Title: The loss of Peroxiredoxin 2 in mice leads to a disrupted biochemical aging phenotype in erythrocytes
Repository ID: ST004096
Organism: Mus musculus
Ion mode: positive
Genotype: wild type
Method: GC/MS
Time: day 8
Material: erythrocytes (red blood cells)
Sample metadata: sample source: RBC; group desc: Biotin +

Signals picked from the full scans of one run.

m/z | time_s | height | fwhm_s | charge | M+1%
209.2 | 515 | 8.4e4 | 4 | - | -
281.1 | 517 | 9.9e4 | 1 | - | -
146.4 | 517 | 6.4e4 | 2 | - | -
206.4 | 518 | 9.4e4 | 2 | - | -
148.2 | 518 | 7.7e4 | 1 | - | -
148.0 | 520 | 9.4e4 | 2 | - | -
206.7 | 520 | 1.5e5 | 1 | - | -
72.5 | 520 | 2.0e5 | 2 | - | -
76.2 | 520 | 9.5e4 | 3 | - | -
133.0 | 520 | 8.5e4 | 4 | - | -
210.6 | 520 | 8.1e4 | 1 | - | -
149.2 | 520 | 7.4e4 | 1 | - | -
299.1 | 520 | 1.8e5 | 1 | 1 | 33
370.1 | 520 | 9.9e4 | 1 | - | -
217.1 | 520 | 7.9e4 | 2 | - | -
71.9 | 520 | 6.8e4 | 3 | - | -
191.1 | 521 | 7.8e4 | 3 | - | -
146.0 | 521 | 7.3e4 | 2 | - | -
69.0 | 522 | 1.1e5 | 2 | - | -
211.1 | 522 | 2.1e5 | 1 | - | -
146.5 | 522 | 9.4e4 | 1 | - | -
206.4 | 524 | 8.8e4 | 2 | - | -
209.1 | 525 | 7.5e4 | 3 | 1 | 25
221.2 | 525 | 7.0e4 | 2 | - | -
74.0 | 526 | 1.4e5 | 1 | - | -
72.2 | 526 | 8.8e4 | 2 | - | -
146.4 | 526 | 8.1e4 | 4 | - | -
89.2 | 526 | 6.5e4 | 2 | - | -
76.8 | 527 | 1.2e5 | 2 | - | -
68.7 | 527 | 5.9e4 | 3 | - | -
66.4 | 527 | 6.7e4 | 1 | - | -
115.2 | 528 | 1.1e5 | 1 | - | -
348.3 | 528 | 8.9e4 | 1 | - | -
162.1 | 528 | 7.9e4 | 1 | - | -
143.0 | 528 | 1.2e5 | 2 | - | -
69.0 | 528 | 9.0e4 | 4 | - | -
102.0 | 528 | 6.7e4 | 1 | - | -
281.1 | 528 | 1.2e5 | 8 | - | -
206.6 | 529 | 1.7e5 | 5 | - | -
204.3 | 529 | 7.2e4 | 3 | - | -
149.1 | 529 | 1.1e5 | 1 | 1 | 16
245.3 | 529 | 2.1e5 | 1 | - | -
148.2 | 529 | 2.0e5 | 2 | - | -
84.1 | 529 | 1.0e5 | 2 | - | -
131.1 | 529 | 9.6e4 | 1 | - | -
55.2 | 529 | 7.2e4 | 2 | - | -
156.2 | 530 | 2.0e5 | 1 | 1 | 11
230.2 | 530 | 1.6e5 | 1 | - | -
100.1 | 530 | 1.1e5 | 1 | - | -
348.0 | 530 | 1.0e5 | 1 | 1 | 33
132.9 | 530 | 9.9e4 | 2 | - | -
221.2 | 530 | 9.1e4 | 3 | - | -
56.1 | 530 | 7.8e4 | 1 | - | -
218.2 | 530 | 7.8e4 | 1 | - | -
77.0 | 530 | 1.5e5 | 2 | - | -
72.1 | 530 | 1.3e5 | 2 | - | -
59.2 | 530 | 8.0e4 | 2 | - | -
127.6 | 530 | 7.2e4 | 1 | - | -
96.5 | 530 | 6.2e4 | 1 | - | -
267.1 | 530 | 6.5e4 | 2 | - | -
299.1 | 531 | 8.0e4 | 1 | - | -
96.1 | 531 | 7.3e4 | 1 | - | -
257.2 | 532 | 1.4e5 | 1 | - | -
56.2 | 532 | 7.3e4 | 1 | - | -
193.2 | 532 | 6.4e4 | 1 | - | -
241.3 | 532 | 5.9e4 | 1 | - | -
96.2 | 533 | 9.7e4 | 2 | - | -
206.6 | 534 | 1.2e5 | 1 | - | -
282.2 | 534 | 7.0e4 | 1 | - | -
221.1 | 534 | 8.1e4 | 2 | - | -
192.9 | 534 | 7.3e4 | 3 | - | -
156.0 | 534 | 6.0e4 | 1 | - | -
208.2 | 535 | 1.7e5 | 2 | - | -
72.4 | 535 | 1.5e5 | 4 | - | -
281.1 | 535 | 1.2e5 | 2 | - | -
355.1 | 535 | 9.4e4 | 2 | - | -
401.0 | 535 | 6.1e4 | 2 | - | -
206.2 | 535 | 6.1e4 | 1 | - | -
209.0 | 535 | 6.1e4 | 6 | - | -
72.0 | 536 | 7.2e4 | 3 | - | -
206.3 | 536 | 1.0e5 | 1 | - | -
133.1 | 537 | 8.8e4 | 2 | - | -
280.7 | 538 | 7.1e4 | 1 | - | -
192.3 | 538 | 6.6e4 | 2 | - | -
206.4 | 539 | 8.3e4 | 3 | - | -
149.1 | 539 | 6.3e4 | 8 | - | -
146.4 | 540 | 5.9e4 | 4 | - | -
72.4 | 540 | 9.5e4 | 2 | - | -
209.1 | 541 | 9.3e4 | 2 | - | -
191.1 | 541 | 6.9e4 | 5 | - | -
76.2 | 542 | 7.3e4 | 2 | - | -
96.1 | 543 | 7.5e4 | 2 | - | -
133.2 | 543 | 6.7e4 | 3 | - | -
55.1 | 544 | 6.1e4 | 2 | - | -
257.3 | 544 | 8.7e4 | 1 | - | -
77.1 | 545 | 1.3e5 | 11 | - | -
117.1 | 545 | 7.2e4 | 2 | - | -
451.2 | 545 | 2.8e5 | 1 | - | -
299.1 | 546 | 7.9e4 | 2 | - | -
146.8 | 548 | 2.3e5 | 2 | - | -
205.6 | 549 | 7.9e4 | 1 | - | -
76.0 | 549 | 6.2e4 | 2 | - | -
191.1 | 549 | 6.1e4 | 1 | - | -
206.2 | 549 | 9.9e4 | 2 | - | -
149.1 | 549 | 6.3e4 | 2 | - | -
74.2 | 550 | 7.6e4 | 3 | - | -
299.2 | 551 | 6.1e4 | 4 | - | -
146.6 | 551 | 1.4e5 | 2 | - | -
69.0 | 552 | 8.3e4 | 4 | - | -
209.1 | 552 | 7.8e4 | 3 | - | -
72.6 | 553 | 1.9e5 | 1 | - | -
281.1 | 553 | 1.1e5 | 5 | - | -
148.1 | 554 | 1.0e5 | 2 | - | -
206.6 | 555 | 1.4e5 | 1 | - | -
191.0 | 555 | 8.2e4 | 4 | - | -
72.5 | 556 | 9.1e4 | 1 | - | -
149.2 | 556 | 9.0e4 | 2 | - | -
146.6 | 557 | 1.3e5 | 1 | - | -
66.1 | 557 | 7.9e4 | 1 | - | -
96.1 | 557 | 6.4e4 | 1 | - | -
105.1 | 558 | 2.4e5 | 1 | - | -
77.0 | 558 | 2.3e5 | 1 | - | -
133.2 | 558 | 2.2e5 | 2 | - | -
56.3 | 558 | 7.1e4 | 2 | - | -
55.1 | 558 | 2.4e5 | 1 | - | -
104.1 | 558 | 2.4e5 | 1 | - | -
57.2 | 558 | 2.0e5 | 1 | - | -
78.0 | 558 | 2.0e5 | 1 | - | -
89.0 | 558 | 1.5e5 | 2 | - | -
71.2 | 558 | 1.4e5 | 1 | - | -
65.0 | 558 | 1.4e5 | 1 | - | -
119.1 | 558 | 1.4e5 | 1 | - | -
79.0 | 558 | 1.2e5 | 1 | - | -
69.1 | 558 | 1.1e5 | 1 | - | -
117.1 | 558 | 1.1e5 | 1 | - | -
70.2 | 558 | 9.5e4 | 2 | - | -
51.1 | 558 | 9.4e4 | 1 | - | -
85.1 | 558 | 8.8e4 | 1 | - | -
102.6 | 558 | 8.1e4 | 1 | - | -
89.7 | 558 | 1.6e5 | 2 | - | -
72.4 | 558 | 1.5e5 | 1 | - | -
134.2 | 558 | 1.2e5 | 1 | - | -
103.1 | 558 | 8.8e4 | 1 | - | -
115.0 | 558 | 6.1e4 | 2 | - | -
209.1 | 561 | 8.0e4 | 1 | - | -
163.4 | 561 | 1.1e5 | 1 | - | -
204.5 | 561 | 9.8e4 | 2 | - | -
119.1 | 561 | 9.4e4 | 1 | - | -
191.1 | 561 | 9.3e4 | 3 | - | -
130.3 | 561 | 7.4e4 | 2 | - | -
274.5 | 561 | 6.4e4 | 2 | - | -
276.5 | 561 | 2.4e5 | 1 | - | -
275.9 | 561 | 2.4e5 | 1 | - | -
145.2 | 561 | 1.7e5 | 1 | - | -
291.3 | 561 | 1.7e5 | 1 | - | -
115.2 | 561 | 1.7e5 | 1 | - | -
203.2 | 561 | 1.7e5 | 1 | - | -
105.0 | 561 | 1.7e5 | 1 | - | -
129.2 | 561 | 1.5e5 | 1 | - | -
133.0 | 561 | 1.4e5 | 1 | - | -
208.2 | 561 | 1.4e5 | 4 | - | -
128.1 | 561 | 1.4e5 | 1 | - | -
205.1 | 561 | 1.3e5 | 2 | - | -
149.1 | 561 | 1.3e5 | 1 | - | -
219.2 | 561 | 1.2e5 | 1 | - | -
146.3 | 561 | 1.0e5 | 3 | - | -
161.3 | 561 | 9.9e4 | 1 | - | -
141.1 | 561 | 8.8e4 | 1 | - | -
206.0 | 561 | 7.8e4 | 4 | - | -
76.1 | 561 | 7.8e4 | 2 | - | -
177.1 | 561 | 7.3e4 | 1 | - | -
202.3 | 561 | 7.0e4 | 1 | - | -
235.2 | 561 | 6.6e4 | 1 | - | -
204.1 | 561 | 6.6e4 | 2 | - | -
103.1 | 561 | 6.2e4 | 1 | - | -
187.3 | 561 | 6.2e4 | 1 | - | -
261.1 | 561 | 1.9e5 | 1 | 1 | 27
205.3 | 561 | 1.7e5 | 2 | - | -
206.5 | 561 | 1.5e5 | 2 | - | -
55.1 | 561 | 1.3e5 | 2 | - | -
69.0 | 561 | 1.2e5 | 2 | - | -
220.1 | 561 | 1.1e5 | 1 | - | -
131.2 | 561 | 1.0e5 | 2 | - | -
91.1 | 561 | 8.9e4 | 1 | - | -
280.1 | 561 | 7.1e4 | 1 | - | -
88.1 | 561 | 6.8e4 | 1 | - | -
193.2 | 561 | 6.4e4 | 2 | - | -
179.2 | 561 | 6.3e4 | 1 | - | -
56.2 | 561 | 6.1e4 | 1 | - | -
159.0 | 561 | 6.0e4 | 1 | - | -
163.0 | 562 | 6.9e4 | 1 | - | -
96.0 | 562 | 7.4e4 | 2 | - | -
206.5 | 564 | 1.4e5 | 1 | - | -
207.8 | 565 | 8.9e4 | 2 | - | -
59.1 | 565 | 9.6e4 | 1 | - | -
127.9 | 565 | 7.3e4 | 2 | - | -
230.2 | 565 | 1.5e5 | 1 | - | -
148.1 | 565 | 1.1e5 | 3 | - | -
102.1 | 565 | 9.7e4 | 1 | - | -
362.3 | 565 | 7.1e4 | 1 | - | -
